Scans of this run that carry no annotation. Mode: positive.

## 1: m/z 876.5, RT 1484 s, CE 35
abundant (>30%)	859.5 858.4 857.5 831.3 761.8
less abundant (5-30%)	856.0 854.1 845.5 841.7 840.5 839.5 832.6 813.4 675.3 674.3 576.6 558.5 348.3

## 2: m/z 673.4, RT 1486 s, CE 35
abundant (>30%)	656.0 655.0 459.4
less abundant (5-30%)	665.2 663.7 658.2 654.3 653.0 643.4 641.8 636.9 626.9 625.1 613.8 579.6 558.9 537.1 329.1

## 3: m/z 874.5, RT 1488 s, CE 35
abundant (>30%)	857.5 856.4 855.8 674.4 575.4 461.3 348.3
less abundant (5-30%)	854.8 838.4 759.9 728.5 711.4 710.3 693.5 624.3 558.3 527.3 410.0

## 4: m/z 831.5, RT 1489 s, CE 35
abundant (>30%)	813.6 813.0 631.4 532.4
less abundant (5-30%)	814.3 812.3 801.5 795.7 794.9 765.2 736.9 716.7 703.3 685.4 667.4 566.4 509.2 362.2

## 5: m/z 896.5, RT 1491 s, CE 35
abundant (>30%)	768.5
less abundant (5-30%)	878.8 877.9 866.6 750.6
low abundance (<5%)	879.7 877.0 860.3 849.0 848.1 836.5 781.8 738.3 724.6 722.4 696.6 681.3 663.3

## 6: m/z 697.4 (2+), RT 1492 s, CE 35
abundant (>30%)	688.6 687.9 679.8 679.0 678.4 667.2 582.9 568.5
less abundant (5-30%)	978.6 680.6 675.1 664.8 660.7 633.5 603.8 590.1 569.4 560.9

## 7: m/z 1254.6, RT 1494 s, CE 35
abundant (>30%)	1236.7 1236.1
less abundant (5-30%)	1237.6 1232.0 1225.8 1224.8 1219.6 1218.4 1210.5 1208.9 1206.7 1192.3 1108.5 963.7 471.2 463.3 403.3 353.9

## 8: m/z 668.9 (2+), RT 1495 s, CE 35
abundant (>30%)	660.4 659.5 658.7 651.2 650.6 650.0 646.5 639.4 638.3 632.8 631.6 582.8 574.8 554.9 554.0
less abundant (5-30%)	648.9 622.7 583.5

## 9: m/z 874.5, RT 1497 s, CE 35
abundant (>30%)	857.6 856.5 855.8 674.4 575.3 558.3 461.3
less abundant (5-30%)	844.5 839.5 838.5 759.9 711.4 693.2 624.4 567.4 527.3 510.3 348.3

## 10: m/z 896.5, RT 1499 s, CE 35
abundant (>30%)	768.4
less abundant (5-30%)	878.4 750.4
low abundance (<5%)	879.6 877.8 877.2 866.7 866.0 860.4 852.5 851.9 851.0 836.5 821.0 781.9 738.7 706.3 681.4

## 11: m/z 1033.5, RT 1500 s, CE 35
abundant (>30%)	1015.8 1014.9 989.5 577.4
less abundant (5-30%)	1016.7 1013.4 1009.5 1001.8 997.4 984.5 973.6 961.6 954.6 919.0 918.2 888.0 819.5 391.3

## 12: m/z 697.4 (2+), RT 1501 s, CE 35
abundant (>30%)	679.7 679.0 582.9
less abundant (5-30%)	688.2 687.5 678.4 677.1 675.7 667.4 660.8 653.2 652.1 637.7 603.9 589.7 588.7 568.6 561.0

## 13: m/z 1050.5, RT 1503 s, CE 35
abundant (>30%)	1032.5 1031.8 1020.3 1002.6
less abundant (5-30%)	1033.4 1030.6 1014.6 1007.7 1006.4 1005.7 1004.8 1003.5 989.7 987.1 985.5 983.0 936.0 661.3

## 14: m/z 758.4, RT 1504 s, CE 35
abundant (>30%)	741.5 740.1
less abundant (5-30%)	748.9 740.8 736.0 727.7 726.1 723.2 722.3 714.3 713.7 711.8 700.2 698.9 694.7 644.9 643.8 566.7

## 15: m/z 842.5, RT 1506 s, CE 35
abundant (>30%)	824.6 798.5 535.1 436.1
less abundant (5-30%)	825.5 823.8 812.5 807.5 780.6 727.7 571.4 553.2 482.2 472.3 454.3 353.2 272.1 255.1

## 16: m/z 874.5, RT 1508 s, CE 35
abundant (>30%)	856.6 856.0 844.5 674.4 575.3 461.4 348.2
less abundant (5-30%)	857.6 855.2 839.5 760.0 693.3 657.4 624.4 606.3 558.5 527.5 510.3

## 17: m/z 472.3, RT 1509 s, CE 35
abundant (>30%)	454.2 272.3 255.1
less abundant (5-30%)	462.7 455.3 442.2 436.1 280.2 254.2 212.1 175.0 158.2 140.1
low abundance (<5%)	437.2 430.2 393.4 378.7 357.9

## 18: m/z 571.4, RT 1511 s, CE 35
abundant (>30%)	553.4 255.1
less abundant (5-30%)	562.8 562.0 555.8 554.4 552.3 549.0 541.6 535.0 476.9 457.0 368.2 354.1 272.2 212.2
low abundance (<5%)	541.0 506.3

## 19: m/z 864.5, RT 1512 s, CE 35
abundant (>30%)	846.5 708.4
less abundant (5-30%)	834.6 828.3 820.5 804.6 803.9 802.5
low abundance (<5%)	847.6 822.6 805.5 786.6 760.5 749.8 690.6 678.5 664.6 410.2

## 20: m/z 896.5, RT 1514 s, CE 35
abundant (>30%)	852.4 851.4 768.4
less abundant (5-30%)	879.6 878.4 877.5 866.6 860.0 836.7 835.3 792.4 791.4 750.5 681.5
low abundance (<5%)	834.6 833.9 821.4 781.6

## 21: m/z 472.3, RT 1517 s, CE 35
abundant (>30%)	454.2 272.2 255.1
less abundant (5-30%)	462.9 455.2 453.4 442.3 436.2 280.2 254.3 212.1 175.0 158.1 140.1
low abundance (<5%)	437.3 428.1 393.4 230.1

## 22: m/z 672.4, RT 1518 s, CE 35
abundant (>30%)	654.5 628.4 255.1
less abundant (5-30%)	663.1 662.1 657.1 655.5 653.5 642.6 637.6 636.7 635.9 593.3 557.8 472.4 385.3 272.2 270.0

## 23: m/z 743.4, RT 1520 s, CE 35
abundant (>30%)	725.5 699.4
less abundant (5-30%)	726.5 724.9 724.0 720.9 713.5 707.3 681.5 664.4 628.8 472.4 454.4 436.2 337.1 320.3 272.2 255.2

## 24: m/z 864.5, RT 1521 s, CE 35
abundant (>30%)	846.5 804.6 708.4
less abundant (5-30%)	847.6 828.6 820.7 803.9 802.5
low abundance (<5%)	845.0 834.4 820.0 816.7 786.5 760.6 749.9 690.6 664.5 410.3

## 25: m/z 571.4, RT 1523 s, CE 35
abundant (>30%)	553.5 552.6 255.1
less abundant (5-30%)	562.5 561.7 556.0 554.4 549.0 541.3 535.0 477.9 476.9 456.9 385.4 368.3 354.1 272.2 212.2

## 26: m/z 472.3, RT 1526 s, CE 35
abundant (>30%)	454.1 272.3 255.2
less abundant (5-30%)	462.8 462.1 455.2 453.2 442.3 437.3 436.1 280.1 254.5 212.0 175.2 158.2 140.1
low abundance (<5%)	393.2 385.1

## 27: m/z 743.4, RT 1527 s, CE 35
abundant (>30%)	725.4 699.5
less abundant (5-30%)	734.0 726.5 724.3 721.0 713.6 712.6 708.4 707.5 628.6 472.3 454.3 436.3 337.0 320.1 272.3 255.2

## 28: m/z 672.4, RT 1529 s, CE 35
abundant (>30%)	654.5 628.5 255.1
less abundant (5-30%)	663.6 662.7 655.5 653.7 645.1 642.5 637.5 635.9 627.6 626.1 611.5 558.0 472.4 385.3 272.3

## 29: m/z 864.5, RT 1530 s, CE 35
abundant (>30%)	846.5 804.6 708.4
less abundant (5-30%)	847.5 828.4 820.5 803.8 802.5
low abundance (<5%)	834.6 822.6 790.5 786.5 785.4 760.6 749.8 690.5 664.3 410.3

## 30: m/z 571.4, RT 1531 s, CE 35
abundant (>30%)	553.3 255.2
less abundant (5-30%)	562.7 561.8 554.4 551.9 541.5 540.5 539.2 536.1 535.1 476.9 456.8 385.5 368.3 354.3 272.3 212.2

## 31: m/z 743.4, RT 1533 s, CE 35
abundant (>30%)	725.5 699.6
less abundant (5-30%)	726.5 724.6 720.8 713.4 712.1 707.3 698.9 681.4 664.4 629.0 454.2 436.2 337.2 320.2 272.1 255.1

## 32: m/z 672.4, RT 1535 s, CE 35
abundant (>30%)	654.5 653.9 628.4 255.2
less abundant (5-30%)	663.2 662.1 655.4 653.2 642.3 637.4 635.8 557.7 472.2 368.3 272.2 270.3
low abundance (<5%)	652.0 636.7

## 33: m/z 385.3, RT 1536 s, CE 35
abundant (>30%)	368.1 367.1 366.5 349.2 175.1
less abundant (5-30%)	376.3 364.9 356.5 350.1 341.2 332.3 323.2 313.2 290.9 270.4
low abundance (<5%)	299.1 298.1 272.2

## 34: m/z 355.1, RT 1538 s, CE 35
abundant (>30%)	337.1 266.9
less abundant (5-30%)	338.1 336.4 311.2 285.0
low abundance (<5%)	354.8 339.1 334.8 327.1 326.2 325.1 309.3 284.2 270.1 269.1 261.0 241.1

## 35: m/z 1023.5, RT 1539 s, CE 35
abundant (>30%)	1005.6 686.4
less abundant (5-30%)	1006.5 1004.8 988.7 987.5 986.7 979.6 978.8 960.6 909.2 894.5 891.5 854.8 849.5 733.3 697.4 669.4

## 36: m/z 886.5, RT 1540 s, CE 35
abundant (>30%)	868.4 867.4 842.6
less abundant (5-30%)	866.2 856.4 855.4 850.5 849.5 841.8 826.4 825.5 823.0 795.3 771.8 513.4
low abundance (<5%)	821.4 812.5 762.6

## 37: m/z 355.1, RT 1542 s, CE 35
abundant (>30%)	337.0 267.0
less abundant (5-30%)	338.0 336.1 311.2 284.9
low abundance (<5%)	355.0 339.1 327.1 326.2 325.2 319.2 310.5 309.2 284.2 270.1 261.0 226.2

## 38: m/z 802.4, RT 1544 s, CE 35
abundant (>30%)	784.6 783.8 670.2 652.4 634.3 515.5
less abundant (5-30%)	785.4 772.3 767.4 766.7 765.9 760.6 758.5 742.6 687.9 602.3 539.3 521.3

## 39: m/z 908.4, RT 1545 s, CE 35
abundant (>30%)	891.7 890.5 889.5 888.4 793.7
less abundant (5-30%)	878.3 877.1 864.6 863.6 851.3 848.5 847.4 846.5 845.4 844.5 828.4 616.4 487.4

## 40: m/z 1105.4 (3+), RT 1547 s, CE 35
abundant (>30%)	1474.8 1287.1 1206.1 1087.3 1086.3 1057.4 1051.0
less abundant (5-30%)	1374.3 1330.7 1288.1 1206.8 1134.4 1088.8 1075.3 1069.5 1004.9 976.5 914.2

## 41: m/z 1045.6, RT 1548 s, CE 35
abundant (>30%)	1028.5 1027.6
less abundant (5-30%)	1026.6 1020.4 1015.5 1010.5 1009.6 1001.7 1001.1 991.5 982.9 931.9 930.9
low abundance (<5%)	1007.3 966.4 956.2 908.8 758.6

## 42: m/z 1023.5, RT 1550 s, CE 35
abundant (>30%)	1005.6 849.4 686.5
less abundant (5-30%)	1006.6 1004.7 996.3 993.2 987.2 979.6 969.2 908.9 894.7 891.3 886.5 834.5 733.6 715.4 669.4

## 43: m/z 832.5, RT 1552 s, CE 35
abundant (>30%)	815.5 814.5 813.7
less abundant (5-30%)	802.7 797.5 796.4 795.5 717.9 703.4 667.5 631.5 551.4 532.4 509.4 452.2 438.2 403.2 362.1

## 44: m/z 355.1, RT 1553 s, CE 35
abundant (>30%)	336.8 267.0
less abundant (5-30%)	311.1 284.9
low abundance (<5%)	355.0 339.2 338.0 327.1 326.1 325.2 324.5 319.1 309.2 270.2 269.0 268.2 261.0 241.1

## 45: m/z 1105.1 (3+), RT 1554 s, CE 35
abundant (>30%)	1205.9 1087.5 1086.5 1075.4 1002.9
less abundant (5-30%)	1431.5 1422.8 1402.7 1177.5 1090.5 1077.5 1057.3 1048.2 990.4 958.4 923.8 922.8 914.4

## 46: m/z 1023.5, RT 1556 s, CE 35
abundant (>30%)	1005.4 686.4
less abundant (5-30%)	1006.3 1004.5 993.5 988.4 987.4 982.0 979.5 978.4 976.0 970.5 908.7 894.5 855.5 849.5 733.5 715.4

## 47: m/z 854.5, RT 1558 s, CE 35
abundant (>30%)	836.4 726.5 725.4 698.4
less abundant (5-30%)	844.8 835.7 835.0 824.6 823.5 817.7 810.6 809.5 794.7 793.5 740.8 739.8 707.6 680.0

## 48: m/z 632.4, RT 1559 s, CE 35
abundant (>30%)	614.7 613.8
less abundant (5-30%)	622.6 616.9 615.6 613.0 611.8 602.5 601.8 600.9 597.3 595.4 589.3 588.3 572.9 538.4 519.1 518.0

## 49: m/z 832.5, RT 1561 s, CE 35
abundant (>30%)	814.6 813.7
less abundant (5-30%)	815.6 802.6 797.3 796.1 788.5 784.3 717.8 667.4 631.3 615.5 551.0 545.4 532.4 452.1 421.1 362.2

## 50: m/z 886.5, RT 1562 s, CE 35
abundant (>30%)	868.5 867.6 842.6
less abundant (5-30%)	866.9 866.1 856.3 855.2 850.4 849.4 848.2 841.8 826.5 825.5 824.6 812.7 795.6 771.8 513.4

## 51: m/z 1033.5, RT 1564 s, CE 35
abundant (>30%)	1015.6 1014.6 989.6 577.3
less abundant (5-30%)	1018.1 1016.6 1003.5 1001.1 998.5 997.5 996.8 973.5 967.6 955.5 919.5 918.7 802.5 625.4

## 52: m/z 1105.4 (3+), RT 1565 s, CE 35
abundant (>30%)	1206.0 1087.4 1086.7 923.2
less abundant (5-30%)	1503.8 1432.4 1288.4 1287.4 1206.7 1133.8 1075.2 1051.4 1005.1 1002.9 990.7 983.9 976.6 914.3

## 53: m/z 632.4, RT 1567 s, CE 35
abundant (>30%)	614.8 613.8
less abundant (5-30%)	622.9 616.9 615.6 612.0 602.4 596.0 591.8 590.5 588.1 587.0 585.4 538.9 537.9 517.9 517.1 495.8

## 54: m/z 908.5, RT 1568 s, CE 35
abundant (>30%)	891.6 890.4 889.5 888.5 878.4 848.4 616.4
less abundant (5-30%)	887.7 872.6 863.1 847.4 846.4 845.5 835.4 828.3 804.6 794.1 487.4

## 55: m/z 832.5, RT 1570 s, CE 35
abundant (>30%)	814.5 813.5 802.5
less abundant (5-30%)	815.6 797.6 796.3 785.8 717.8 703.6 667.5 631.5 551.3 532.4 509.3 475.3 452.0 438.4 362.2

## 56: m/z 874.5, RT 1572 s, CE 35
abundant (>30%)	856.4 855.5 844.5 575.5
less abundant (5-30%)	857.6 843.4 839.6 838.5 814.4 760.5 759.6 710.7 692.6 674.4 558.4 461.4 396.1 348.1

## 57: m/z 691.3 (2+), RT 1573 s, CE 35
abundant (>30%)	681.5 673.5 672.7 655.0 576.8
less abundant (5-30%)	682.4 674.4 661.0 659.9 656.2 654.3 646.5 645.0 631.3 627.1 599.4 598.0 597.0

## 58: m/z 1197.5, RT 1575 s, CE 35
abundant (>30%)	1179.6 1178.9
less abundant (5-30%)	1180.7 1176.7 1174.5 1168.3 1161.4 1155.3 1137.6 1136.7 1124.8 1072.4 1052.0 994.6 993.5 976.6 939.6 717.3

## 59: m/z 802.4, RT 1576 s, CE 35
abundant (>30%)	784.6 783.9 687.7 652.3 634.4 515.1
less abundant (5-30%)	792.8 785.5 783.0 781.9 772.3 767.5 766.4 765.4 742.3 670.6 602.4 521.3

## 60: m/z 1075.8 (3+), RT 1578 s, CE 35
abundant (>30%)	1057.3
less abundant (5-30%)	1527.9 1399.7 1243.4 1214.7 1058.3 1054.7 1049.5 1048.2 1045.6 1039.5 1029.8 1027.5 990.8 960.8 947.7 940.5 863.3

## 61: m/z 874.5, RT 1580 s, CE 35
abundant (>30%)	856.4 855.6 844.4 843.5 575.4
less abundant (5-30%)	857.4 839.3 838.1 830.5 814.3 813.1 759.7 738.2 693.2 674.5 510.2 461.4 348.2

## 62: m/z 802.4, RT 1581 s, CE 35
abundant (>30%)	784.6 783.8 766.1 652.3 515.4
less abundant (5-30%)	785.4 781.9 780.1 772.4 766.8 755.8 742.6 688.9 687.9 670.4 634.4 539.2 521.2

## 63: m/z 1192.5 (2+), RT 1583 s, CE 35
abundant (>30%)	1533.7 1283.8 1174.4 1165.8
less abundant (5-30%)	1677.8 1648.5 1170.1 1156.2 1148.4 1139.6 1137.9 1135.6 1083.8 1082.7 1029.0 1025.5 881.5 718.6

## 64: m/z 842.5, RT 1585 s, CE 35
abundant (>30%)	824.5 798.5 436.1
less abundant (5-30%)	825.5 812.6 807.5 806.3 780.5 654.5 571.4 553.5 535.2 472.4 454.3 368.3 353.0 272.2 255.2

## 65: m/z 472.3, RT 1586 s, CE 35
abundant (>30%)	454.1 272.3 255.2
less abundant (5-30%)	462.8 455.1 453.3 442.2 437.1 436.1 430.3 393.2 357.8 280.1 254.3 212.2 175.1 158.1 140.0

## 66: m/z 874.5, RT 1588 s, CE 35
abundant (>30%)	857.6 856.6 856.0 844.3 843.3 575.4
less abundant (5-30%)	855.0 838.5 837.7 828.6 814.6 767.6 759.8 674.4 625.4 558.1 461.2 348.4

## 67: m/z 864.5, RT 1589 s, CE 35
abundant (>30%)	846.5 804.5 708.6
less abundant (5-30%)	847.5 845.6 834.6 828.4 820.6 803.5 802.4
low abundance (<5%)	844.6 833.9 784.7 760.4 750.8 750.0 727.9 690.4

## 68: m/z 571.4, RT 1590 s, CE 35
abundant (>30%)	553.7 552.9
less abundant (5-30%)	562.9 562.0 560.8 554.5 541.1 535.0 527.1 526.0 477.9 476.9 457.0 368.3 354.2 272.2 255.1 212.1

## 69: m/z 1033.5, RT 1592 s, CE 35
abundant (>30%)	1015.5 1014.7 1003.6 991.8 989.5 577.3
less abundant (5-30%)	1016.5 1003.0 1001.9 1000.7 996.7 995.3 982.8 973.4 968.8 919.5 918.5 873.6

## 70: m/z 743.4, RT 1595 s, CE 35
abundant (>30%)	725.4 699.4
less abundant (5-30%)	733.1 726.5 724.6 721.2 713.5 712.5 707.5 683.7 628.8 571.4 472.3 436.0 337.0 320.2 272.1 255.2

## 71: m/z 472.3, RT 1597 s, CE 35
abundant (>30%)	454.0 272.1 255.1
less abundant (5-30%)	463.5 462.5 455.1 442.2 436.7 435.8 428.3 379.0 378.0 280.2 254.3 212.1 175.1 158.1 140.1

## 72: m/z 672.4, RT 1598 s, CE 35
abundant (>30%)	654.4 653.8 628.4 255.0
less abundant (5-30%)	662.4 655.2 653.2 642.7 641.9 638.4 637.4 636.5 635.5 625.9 612.7 610.3 577.8 557.8

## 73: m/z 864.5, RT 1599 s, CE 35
abundant (>30%)	846.6 820.5 804.6 708.4
less abundant (5-30%)	847.5 845.7 834.5 828.5 803.8 802.6 749.9
low abundance (<5%)	822.2 818.2 801.9 786.6 760.4 690.5 664.4

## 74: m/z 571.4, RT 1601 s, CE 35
abundant (>30%)	553.5
less abundant (5-30%)	562.8 561.9 560.9 552.4 550.9 548.7 541.5 540.8 535.0 534.2 477.0 456.8 255.2
low abundance (<5%)	527.2 368.2 354.1 272.4

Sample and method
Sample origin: Homo sapiens
Acquired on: Thermo LTQ XL
Study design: In-gel proteomic characterization of pooled exercise-induced sweat to deepen coverage of the sweat protein content. Pooled sweat was separated on two SDS-PAGE gels with different loading (peptide-based vs protein-based), and gel slices were analysed.
Fraction: gel slice 11
Method: gel loaded with 175ug_Peptide
Treatment: exercise on treadmill
Material: sweat
Data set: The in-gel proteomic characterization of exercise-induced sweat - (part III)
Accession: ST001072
